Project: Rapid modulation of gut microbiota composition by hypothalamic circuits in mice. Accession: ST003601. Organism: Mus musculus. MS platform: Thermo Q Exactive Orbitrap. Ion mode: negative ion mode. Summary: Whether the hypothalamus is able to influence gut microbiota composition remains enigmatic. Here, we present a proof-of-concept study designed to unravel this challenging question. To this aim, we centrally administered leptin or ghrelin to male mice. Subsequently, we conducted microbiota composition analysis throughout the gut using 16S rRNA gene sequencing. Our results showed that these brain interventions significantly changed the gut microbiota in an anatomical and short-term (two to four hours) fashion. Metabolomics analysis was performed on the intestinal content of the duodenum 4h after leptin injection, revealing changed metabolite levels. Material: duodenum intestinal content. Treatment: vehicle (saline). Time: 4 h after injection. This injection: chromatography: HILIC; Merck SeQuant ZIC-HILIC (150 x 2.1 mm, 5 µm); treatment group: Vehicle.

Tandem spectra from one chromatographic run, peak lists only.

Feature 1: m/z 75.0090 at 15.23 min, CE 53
| m/z | rel. int. |
|---|---|
| 58.3018 | 10 |
| 64.9528 | 10 |
| 75.0090 | 100 |

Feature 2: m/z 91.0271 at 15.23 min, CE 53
| m/z | rel. int. |
|---|---|
| 53.4095 | 81 |
| 58.1577 | 84 |
| 63.1295 | 100 |
| 72.6890 | 84 |

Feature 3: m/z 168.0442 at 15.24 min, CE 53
| m/z | rel. int. |
|---|---|
| 55.7036 | 10 |
| 76.5120 | 10 |
| 78.9595 | 100 |
| 80.6255 | 8 |
| 88.5392 | 11 |
| 89.1966 | 11 |
| 91.9890 | 9 |
| 96.1579 | 11 |
| 104.4689 | 9 |
| 106.7543 | 9 |
| 165.3366 | 9 |

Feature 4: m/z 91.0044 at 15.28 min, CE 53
| m/z | rel. int. |
|---|---|
| 50.1311 | 78 |
| 53.9799 | 84 |
| 69.3365 | 91 |
| 71.8306 | 100 |

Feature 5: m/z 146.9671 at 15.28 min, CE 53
| m/z | rel. int. |
|---|---|
| 61.9884 | 100 |
| 91.9933 | 3 |

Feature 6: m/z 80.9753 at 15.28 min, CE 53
| m/z | rel. int. |
|---|---|
| 50.0355 | 82 |
| 70.5825 | 100 |

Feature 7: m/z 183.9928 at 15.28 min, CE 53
| m/z | rel. int. |
|---|---|
| 60.0326 | 9 |
| 68.9957 | 100 |
| 69.9992 | 55 |
| 91.9912 | 22 |
| 112.9868 | 13 |
| 113.9905 | 20 |

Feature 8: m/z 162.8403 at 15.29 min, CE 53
| m/z | rel. int. |
|---|---|
| 64.5613 | 23 |
| 83.7541 | 24 |
| 91.9905 | 100 |
| 107.4220 | 25 |
| 162.8408 | 42 |

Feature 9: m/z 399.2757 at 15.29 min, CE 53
| m/z | rel. int. |
|---|---|
| 52.7064 | 50 |
| 70.3343 | 58 |
| 89.6533 | 50 |
| 91.9906 | 100 |
| 135.6778 | 56 |
| 174.7617 | 64 |
| 182.5380 | 62 |

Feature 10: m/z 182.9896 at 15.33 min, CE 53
| m/z | rel. int. |
|---|---|
| 68.9959 | 100 |
| 112.9871 | 24 |

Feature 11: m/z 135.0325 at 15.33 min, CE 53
| m/z | rel. int. |
|---|---|
| 65.0145 | 37 |
| 66.0098 | 14 |
| 89.0251 | 20 |
| 91.9890 | 7 |
| 92.0262 | 100 |
| 135.0327 | 69 |

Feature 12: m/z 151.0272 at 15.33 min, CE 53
| m/z | rel. int. |
|---|---|
| 54.5892 | 60 |
| 54.8018 | 64 |
| 55.7017 | 57 |
| 63.0084 | 63 |
| 67.5477 | 58 |
| 84.7303 | 84 |
| 89.2574 | 65 |
| 91.9897 | 72 |
| 108.0219 | 100 |
| 118.6803 | 88 |

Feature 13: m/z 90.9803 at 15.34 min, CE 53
| m/z | rel. int. |
|---|---|
| 55.1896 | 88 |
| 55.4781 | 76 |
| 85.3396 | 98 |
| 89.2580 | 98 |
| 89.2641 | 100 |

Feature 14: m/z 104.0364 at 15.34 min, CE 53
| m/z | rel. int. |
|---|---|
| 51.2731 | 24 |
| 54.6242 | 24 |
| 64.6190 | 26 |
| 65.6516 | 26 |
| 72.0095 | 32 |
| 72.7138 | 24 |
| 74.0251 | 100 |
| 95.1550 | 26 |
| 104.0366 | 61 |

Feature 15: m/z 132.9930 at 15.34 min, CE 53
| m/z | rel. int. |
|---|---|
| 68.9959 | 86 |
| 71.0141 | 76 |
| 115.0051 | 100 |
| 130.0543 | 24 |

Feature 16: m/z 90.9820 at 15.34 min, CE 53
| m/z | rel. int. |
|---|---|
| 51.0672 | 67 |
| 71.5000 | 100 |

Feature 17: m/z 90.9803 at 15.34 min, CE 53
| m/z | rel. int. |
|---|---|
| 55.8914 | 100 |
| 59.0541 | 86 |
| 64.9646 | 92 |
| 65.0617 | 89 |

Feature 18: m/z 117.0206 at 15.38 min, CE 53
| m/z | rel. int. |
|---|---|
| 59.9258 | 9 |
| 66.0976 | 10 |
| 73.0298 | 100 |
| 111.9700 | 8 |
| 117.0207 | 23 |

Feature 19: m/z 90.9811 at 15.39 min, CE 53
| m/z | rel. int. |
|---|---|
| 68.7804 | 81 |
| 71.4990 | 100 |
| 71.5473 | 88 |
| 76.6774 | 87 |

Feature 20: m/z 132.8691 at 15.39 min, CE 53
| m/z | rel. int. |
|---|---|
| 68.9959 | 100 |
| 71.0141 | 86 |
| 115.0052 | 100 |
| 132.8695 | 79 |

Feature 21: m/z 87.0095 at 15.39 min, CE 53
| m/z | rel. int. |
|---|---|
| 50.5059 | 90 |
| 60.7647 | 100 |
| 62.1196 | 92 |
| 68.1079 | 95 |

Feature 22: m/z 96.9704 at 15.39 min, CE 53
| m/z | rel. int. |
|---|---|
| 53.9288 | 2 |
| 78.9594 | 54 |
| 79.9578 | 100 |

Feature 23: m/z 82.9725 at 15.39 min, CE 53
| m/z | rel. int. |
|---|---|
| 57.9242 | 100 |
| 66.4116 | 99 |

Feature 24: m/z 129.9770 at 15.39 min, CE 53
| m/z | rel. int. |
|---|---|
| 61.2000 | 9 |
| 61.9884 | 100 |
| 74.6168 | 10 |
| 88.0412 | 19 |

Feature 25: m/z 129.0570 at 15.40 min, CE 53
| m/z | rel. int. |
|---|---|
| 54.9280 | 28 |
| 75.9205 | 28 |
| 84.9438 | 100 |
| 91.9922 | 57 |

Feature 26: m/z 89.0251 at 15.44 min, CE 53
| m/z | rel. int. |
|---|---|
| 58.9270 | 2 |
| 71.0141 | 3 |
| 87.0095 | 2 |
| 89.0251 | 100 |

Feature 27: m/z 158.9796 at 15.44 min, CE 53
| m/z | rel. int. |
|---|---|
| 54.0137 | 6 |
| 70.0021 | 6 |
| 70.0511 | 6 |
| 91.9917 | 12 |
| 102.9900 | 100 |
| 130.9852 | 54 |

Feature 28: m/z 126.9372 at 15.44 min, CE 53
| m/z | rel. int. |
|---|---|
| 62.9154 | 14 |
| 82.9465 | 100 |
| 91.9921 | 18 |

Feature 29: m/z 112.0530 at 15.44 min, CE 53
| m/z | rel. int. |
|---|---|
| 68.9958 | 100 |

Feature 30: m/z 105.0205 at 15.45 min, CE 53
| m/z | rel. int. |
|---|---|
| 59.0139 | 100 |
| 59.7736 | 11 |
| 63.0277 | 10 |
| 63.8659 | 11 |
| 66.3983 | 10 |
| 67.6926 | 13 |
| 70.6010 | 11 |
